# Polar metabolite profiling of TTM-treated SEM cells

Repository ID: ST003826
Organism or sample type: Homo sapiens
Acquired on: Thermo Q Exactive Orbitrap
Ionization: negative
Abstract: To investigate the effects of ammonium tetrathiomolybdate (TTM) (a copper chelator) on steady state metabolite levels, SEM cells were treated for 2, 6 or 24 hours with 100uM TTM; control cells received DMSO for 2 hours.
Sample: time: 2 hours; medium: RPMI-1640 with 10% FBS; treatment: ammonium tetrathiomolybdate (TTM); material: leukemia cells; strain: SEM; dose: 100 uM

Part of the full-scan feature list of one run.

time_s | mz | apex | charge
502 | 334.046 | 1.5e7 | -
502 | 391.032 | 4.6e6 | -
503 | 96.970 | 1.8e7 | -
503 | 98.967 | 6.6e6 | -
505 | 336.046 | 6.2e6 | 1
507 | 546.957 | 3.9e6 | 1
508 | 319.067 | 4.1e6 | -
509 | 197.808 | 2.9e7 | -
509 | 195.810 | 2.2e7 | -
509 | 199.805 | 1.4e7 | -
509 | 363.037 | 1.3e7 | 1
509 | 160.842 | 1.3e7 | -
509 | 231.050 | 1.2e7 | 1
509 | 162.839 | 1.2e7 | -
509 | 257.981 | 7.1e6 | -
511 | 305.051 | 4.8e6 | -
514 | 103.004 | 2.2e7 | -
514 | 105.019 | 2.0e7 | -
515 | 163.025 | 1.0e8 | -
515 | 197.808 | 9.1e6 | -
515 | 199.805 | 4.9e6 | -
517 | 313.023 | 4.2e7 | -
517 | 395.968 | 2.8e7 | 1
517 | 306.985 | 1.9e7 | 1
517 | 396.959 | 1.3e7 | -
517 | 257.981 | 1.1e7 | 1
517 | 295.012 | 7.0e6 | -
518 | 309.063 | 2.1e8 | 1
518 | 308.067 | 5.1e7 | -
518 | 365.053 | 1.2e7 | 1
519 | 165.040 | 1.1e9 | 1
519 | 337.058 | 5.3e7 | 1
519 | 129.019 | 2.3e7 | -
519 | 371.019 | 1.8e7 | -
519 | 336.062 | 1.3e7 | -
519 | 193.035 | 8.6e6 | -
519 | 237.061 | 7.2e6 | -
519 | 329.072 | 6.6e6 | 1
519 | 195.051 | 5.4e6 | -
521 | 331.087 | 1.5e7 | 1
521 | 353.070 | 3.6e6 | -
522 | 165.033 | 6.5e6 | -
522 | 357.067 | 3.6e6 | -
523 | 165.046 | 4.3e6 | -
524 | 339.074 | 2.2e8 | 1
524 | 313.023 | 1.8e7 | -
524 | 343.033 | 1.1e7 | 1
524 | 325.023 | 6.6e6 | -
524 | 373.044 | 5.0e6 | 1
524 | 249.042 | 5.0e6 | -
524 | 355.033 | 4.9e6 | -
524 | 257.981 | 4.0e6 | -
525 | 338.077 | 5.5e7 | -
525 | 309.915 | 1.2e7 | 1
525 | 109.040 | 3.6e6 | -
526 | 196.025 | 1.4e7 | 1
531 | 75.009 | 3.6e6 | -
532 | 115.003 | 4.1e6 | -
533 | 321.082 | 3.6e6 | -
534 | 331.071 | 2.1e7 | -
537 | 94.980 | 1.1e7 | -
541 | 217.046 | 1.7e7 | 1
543 | 293.051 | 3.6e7 | 1
543 | 467.084 | 6.4e6 | 1
544 | 145.062 | 3.5e7 | 1
544 | 124.007 | 2.6e7 | 1
545 | 349.077 | 5.0e7 | 1
545 | 217.035 | 9.4e6 | 1
547 | 279.052 | 9.4e7 | 1
547 | 307.047 | 3.4e7 | 1
547 | 278.056 | 2.4e7 | -
547 | 313.023 | 1.3e7 | -
547 | 249.042 | 9.4e6 | -
547 | 207.051 | 8.8e6 | 1
547 | 306.051 | 8.2e6 | -
547 | 335.042 | 6.3e6 | -
547 | 257.981 | 5.7e6 | -
547 | 277.037 | 4.6e6 | 1
547 | 343.033 | 4.1e6 | -
551 | 409.098 | 3.0e7 | 1
551 | 131.046 | 7.8e6 | 1
553 | 257.981 | 4.5e6 | -
554 | 200.056 | 4.3e6 | -
558 | 379.088 | 7.2e7 | 1
558 | 161.045 | 7.2e6 | 1
558 | 188.056 | 4.3e6 | 1
559 | 133.014 | 4.5e6 | 1
560 | 94.980 | 1.5e7 | -
567 | 351.093 | 4.2e6 | 1
568 | 182.009 | 9.2e6 | 1
568 | 229.976 | 8.2e6 | 1
568 | 177.040 | 6.9e6 | 1
568 | 235.045 | 5.7e6 | 1
568 | 211.024 | 3.5e6 | 1
569 | 74.025 | 4.0e6 | -
570 | 323.062 | 1.2e7 | 1
570 | 305.051 | 1.2e7 | -
570 | 102.056 | 1.1e7 | 1
570 | 255.014 | 9.8e6 | 1
570 | 277.056 | 9.1e6 | -
570 | 326.051 | 6.9e6 | 1
570 | 203.019 | 6.8e6 | 1
570 | 304.067 | 5.9e6 | 1
570 | 245.030 | 5.6e6 | -
570 | 226.035 | 4.8e6 | 1
570 | 347.062 | 4.7e6 | 1
570 | 244.046 | 4.5e6 | 1
570 | 315.080 | 3.8e6 | 1
570 | 138.019 | 3.5e6 | -
571 | 146.046 | 2.5e8 | 1
571 | 128.035 | 3.7e7 | 1
571 | 279.052 | 3.2e7 | 1
571 | 309.063 | 2.3e7 | 1
571 | 278.056 | 7.2e6 | -
571 | 308.067 | 5.1e6 | -
571 | 249.042 | 3.9e6 | -
573 | 319.067 | 5.1e6 | -
574 | 104.035 | 4.4e6 | -
575 | 275.040 | 1.7e7 | 1
575 | 207.051 | 1.0e7 | 1
578 | 174.040 | 4.3e7 | 1
578 | 247.045 | 1.5e7 | 1
579 | 134.046 | 9.4e6 | 1
579 | 229.035 | 6.7e6 | 1
579 | 182.058 | 4.3e6 | 1
581 | 279.052 | 1.9e7 | -
581 | 309.063 | 1.1e7 | -
581 | 278.057 | 4.2e6 | -
582 | 132.030 | 1.0e7 | 1
583 | 201.040 | 4.0e7 | 1
583 | 75.009 | 3.3e7 | -
583 | 153.997 | 2.1e7 | -
583 | 333.046 | 1.9e7 | 1
584 | 265.056 | 1.1e7 | 1
584 | 506.057 | 4.9e6 | 1
585 | 503.054 | 3.5e7 | 1
585 | 304.060 | 1.1e7 | 1
586 | 147.030 | 1.4e7 | -
587 | 75.009 | 6.7e7 | 1
587 | 191.019 | 4.0e7 | 1
589 | 391.032 | 4.8e6 | 1
589 | 289.056 | 4.4e6 | 1
590 | 171.006 | 3.9e6 | -
591 | 279.052 | 1.6e7 | -
591 | 309.063 | 7.7e6 | -
591 | 335.042 | 7.4e6 | 1
591 | 307.047 | 4.1e6 | -
591 | 365.053 | 3.9e6 | -
591 | 278.057 | 3.8e6 | -
592 | 75.008 | 5.6e7 | -
592 | 212.020 | 1.5e7 | 1
592 | 426.022 | 6.0e6 | 1
592 | 221.030 | 4.8e6 | 1
593 | 187.024 | 9.1e6 | 1
593 | 364.069 | 5.8e6 | -
593 | 141.019 | 5.5e6 | 1
593 | 439.109 | 3.6e6 | 1
594 | 304.067 | 5.0e6 | 1
597 | 264.072 | 3.6e6 | -
599 | 274.056 | 2.2e7 | -
599 | 606.074 | 1.0e7 | 1
599 | 277.943 | 9.8e6 | 1
599 | 320.062 | 5.6e6 | -
599 | 133.014 | 4.4e6 | -
600 | 164.056 | 5.7e7 | 1
600 | 163.025 | 4.3e7 | -
600 | 135.030 | 2.0e7 | -
600 | 291.035 | 5.4e6 | 1
604 | 135.030 | 2.0e7 | -
604 | 117.019 | 1.5e7 | 1
604 | 89.024 | 7.7e6 | 1
605 | 261.061 | 1.6e7 | 1
605 | 153.997 | 1.4e7 | -
606 | 163.025 | 7.4e7 | -
609 | 231.050 | 5.0e7 | 1
609 | 147.030 | 1.5e7 | 1
611 | 157.014 | 5.8e6 | 1
614 | 281.051 | 7.4e6 | 1
614 | 335.061 | 5.3e6 | 1
614 | 173.009 | 4.0e6 | -
614 | 177.040 | 3.8e6 | 1
615 | 163.024 | 7.2e7 | -
615 | 325.077 | 1.6e7 | 1
615 | 279.052 | 5.9e6 | -
616 | 145.014 | 6.5e6 | 1
620 | 422.025 | 5.2e6 | -
621 | 163.024 | 8.0e7 | 1
621 | 207.014 | 7.5e7 | 1
621 | 75.009 | 3.1e7 | 1
621 | 415.036 | 2.4e7 | 1
621 | 423.022 | 2.0e7 | 1
621 | 153.996 | 1.3e7 | -
622 | 245.971 | 3.8e6 | 1
626 | 171.030 | 1.4e7 | 1
626 | 215.019 | 6.5e6 | 1
627 | 242.030 | 8.1e6 | 1
627 | 205.035 | 6.1e6 | 1
628 | 103.003 | 1.4e7 | 1
628 | 307.066 | 5.5e6 | 1
629 | 153.997 | 1.2e7 | -
630 | 105.019 | 8.4e7 | -
630 | 135.030 | 2.2e7 | -
630 | 279.052 | 1.7e7 | -
630 | 351.037 | 1.1e7 | 1
630 | 321.027 | 1.0e7 | -
630 | 307.047 | 4.1e6 | -
630 | 278.056 | 3.8e6 | -
631 | 177.004 | 1.2e7 | -
633 | 133.014 | 6.3e7 | -
633 | 115.003 | 7.2e6 | -
633 | 187.024 | 6.4e6 | 1
634 | 175.024 | 5.1e6 | 1
635 | 234.061 | 4.9e6 | 1
637 | 105.019 | 1.5e8 | 1
637 | 133.014 | 1.4e8 | 1
637 | 363.001 | 9.0e7 | 1
637 | 163.025 | 7.4e7 | -
637 | 177.004 | 2.4e7 | 1
637 | 362.005 | 2.2e7 | -
637 | 319.011 | 1.9e7 | 1
637 | 115.003 | 1.4e7 | 1
637 | 349.022 | 1.3e7 | 1
637 | 193.035 | 9.2e6 | 1
637 | 355.015 | 4.4e6 | 1
637 | 318.015 | 4.3e6 | -
637 | 237.025 | 3.8e6 | 1
641 | 236.041 | 4.1e6 | 1
642 | 179.056 | 3.2e7 | 1
642 | 192.051 | 1.3e7 | 1
642 | 321.027 | 9.3e6 | 1
642 | 422.038 | 5.8e6 | 1
643 | 170.993 | 9.9e6 | 1
643 | 527.956 | 4.5e6 | 1
644 | 505.987 | 2.7e7 | 1
644 | 393.067 | 6.7e6 | 1
644 | 321.046 | 4.1e6 | 1
645 | 198.004 | 5.7e6 | 1
649 | 217.035 | 3.1e7 | 1
649 | 94.980 | 1.2e7 | -
649 | 119.035 | 6.3e6 | 1
650 | 393.011 | 8.5e7 | 1
650 | 392.015 | 2.0e7 | -
650 | 311.061 | 1.8e7 | 1
650 | 379.032 | 1.0e7 | 1
651 | 128.035 | 4.2e6 | -
653 | 191.019 | 2.3e7 | -
653 | 565.048 | 5.1e6 | 1
655 | 407.027 | 5.2e6 | 1
655 | 261.024 | 4.4e6 | 1
656 | 135.030 | 4.1e8 | 1
656 | 207.014 | 1.1e8 | 1
657 | 423.022 | 2.8e8 | 1
657 | 422.026 | 6.9e7 | -
657 | 415.036 | 6.0e6 | 1
659 | 279.035 | 6.1e6 | 1
661 | 273.025 | 1.1e7 | 1
663 | 94.980 | 1.2e7 | -
663 | 221.030 | 5.2e6 | 1
663 | 176.020 | 4.9e6 | -
664 | 351.037 | 2.3e7 | 1
664 | 153.997 | 1.4e7 | -
664 | 309.046 | 6.8e6 | 1
664 | 381.048 | 5.8e6 | 1
664 | 279.052 | 5.8e6 | 1
664 | 350.041 | 5.7e6 | -
667 | 163.025 | 2.0e7 | -
671 | 249.025 | 5.1e6 | 1
671 | 305.051 | 4.3e6 | -
671 | 279.052 | 4.2e6 | -
672 | 341.072 | 5.6e6 | 1
672 | 182.009 | 5.4e6 | 1
673 | 94.980 | 1.1e7 | -
674 | 304.995 | 6.2e6 | 1
677 | 118.998 | 3.0e8 | -
678 | 335.006 | 8.0e7 | 1
678 | 334.010 | 1.9e7 | -
679 | 72.993 | 6.2e6 | 1
680 | 118.998 | 3.7e8 | 1
680 | 246.990 | 2.0e8 | 1
680 | 245.993 | 4.8e7 | -
680 | 203.000 | 5.8e6 | 1
681 | 75.009 | 1.5e7 | 1
681 | 280.960 | 6.0e6 | 1
681 | 358.938 | 5.5e6 | 1
682 | 149.009 | 7.7e6 | 1
687 | 263.021 | 3.6e7 | 1
687 | 165.040 | 1.3e7 | -
687 | 351.037 | 1.0e7 | -
687 | 262.025 | 8.6e6 | -
687 | 293.032 | 8.6e6 | -
687 | 291.016 | 6.1e6 | 1
687 | 233.010 | 4.3e6 | -
688 | 335.042 | 8.1e6 | 1
688 | 303.035 | 4.4e6 | 1
689 | 88.988 | 1.4e7 | -
693 | 263.021 | 1.9e7 | 1
693 | 337.021 | 1.5e7 | 1
693 | 233.010 | 1.4e7 | -
693 | 425.037 | 5.7e6 | 1
693 | 351.037 | 5.3e6 | -
693 | 262.025 | 4.1e6 | -
693 | 293.032 | 3.9e6 | -
693 | 353.053 | 3.7e6 | -
694 | 279.035 | 6.0e6 | 1
695 | 165.040 | 5.7e7 | 1
695 | 209.030 | 3.6e7 | 1
696 | 304.995 | 9.4e6 | 1
696 | 427.053 | 3.6e6 | 1
698 | 307.011 | 4.5e7 | 1
698 | 306.014 | 1.1e7 | -
699 | 277.000 | 7.6e6 | 1
700 | 88.988 | 4.0e8 | 1
701 | 88.988 | 4.1e8 | 1
701 | 179.019 | 7.4e6 | 1
701 | 204.979 | 6.0e6 | 1
702 | 220.939 | 8.8e7 | 1
702 | 298.916 | 4.0e7 | -
702 | 148.954 | 1.9e7 | 1
702 | 132.995 | 4.5e6 | -
702 | 299.915 | 3.8e6 | 1
706 | 165.040 | 3.7e7 | -
706 | 482.960 | 8.6e6 | 1
706 | 94.980 | 8.5e6 | -
708 | 210.972 | 4.0e6 | -
709 | 88.988 | 2.9e8 | -
710 | 115.003 | 4.1e6 | -
713 | 191.019 | 5.2e7 | -
713 | 232.046 | 1.0e7 | 1
715 | 94.980 | 9.1e6 | -
716 | 219.014 | 1.1e7 | -
716 | 276.036 | 3.9e6 | -
723 | 248.041 | 3.9e7 | 1
725 | 204.051 | 1.9e7 | 1
727 | 88.988 | 8.8e7 | -
728 | 221.030 | 2.6e7 | 1
732 | 207.014 | 3.6e6 | 1
737 | 249.025 | 1.1e7 | 1
737 | 175.024 | 3.9e6 | 1
741 | 106.996 | 5.9e6 | -
745 | 135.030 | 1.2e7 | -
746 | 153.997 | 3.4e7 | -
747 | 319.030 | 3.0e7 | 1
748 | 197.986 | 6.3e7 | 1
749 | 106.996 | 7.4e6 | 1
749 | 123.999 | 4.2e6 | 1
749 | 133.014 | 3.6e6 | 1
753 | 135.030 | 1.2e7 | -
755 | 117.019 | 8.6e6 | 1
755 | 203.019 | 6.0e6 | 1
756 | 307.030 | 1.8e7 | 1
758 | 129.019 | 4.8e6 | 1
758 | 201.004 | 4.1e6 | 1
762 | 317.051 | 3.6e6 | 1
763 | 349.041 | 1.0e7 | 1
771 | 337.041 | 1.8e7 | 1
772 | 189.004 | 3.6e7 | 1
779 | 116.983 | 7.4e6 | 1
779 | 197.009 | 4.8e6 | 1
787 | 231.014 | 1.9e7 | 1
787 | 307.030 | 1.5e7 | 1
787 | 159.030 | 1.3e7 | 1
793 | 277.020 | 1.8e7 | 1
793 | 163.025 | 4.7e6 | 1
795 | 187.966 | 3.6e6 | 1
817 | 135.030 | 2.0e7 | -
817 | 116.983 | 3.6e6 | -
819 | 320.062 | 2.5e7 | -
819 | 302.051 | 1.0e7 | 1
821 | 94.980 | 1.3e7 | -
821 | 135.030 | 7.6e6 | -
825 | 157.014 | 3.5e6 | 1
851 | 94.980 | 1.2e7 | -
855 | 88.988 | 5.9e6 | -
868 | 173.104 | 4.5e6 | 1
869 | 135.030 | 1.3e7 | -
872 | 194.905 | 8.6e6 | -
872 | 116.928 | 3.7e6 | -
878 | 88.988 | 6.8e6 | -
886 | 94.980 | 1.1e7 | -
900 | 172.958 | 5.8e6 | -
900 | 259.009 | 3.7e6 | 1
901 | 94.980 | 1.0e7 | -
916 | 88.988 | 5.4e6 | -
921 | 172.958 | 5.7e6 | -
921 | 410.959 | 3.8e6 | 1
922 | 213.981 | 9.5e6 | -
928 | 94.980 | 1.1e7 | -
933 | 135.030 | 1.1e7 | -
933 | 88.988 | 5.4e6 | -
953 | 135.030 | 1.3e7 | -
953 | 364.990 | 3.8e6 | 1
953 | 288.949 | 3.8e6 | -
958 | 94.980 | 1.1e7 | -
958 | 172.958 | 5.6e6 | -
963 | 94.980 | 1.1e7 | -
963 | 172.958 | 5.5e6 | -
966 | 94.980 | 1.3e7 | -
988 | 94.980 | 1.2e7 | -
989 | 172.958 | 5.6e6 | -
992 | 135.030 | 1.0e7 | -
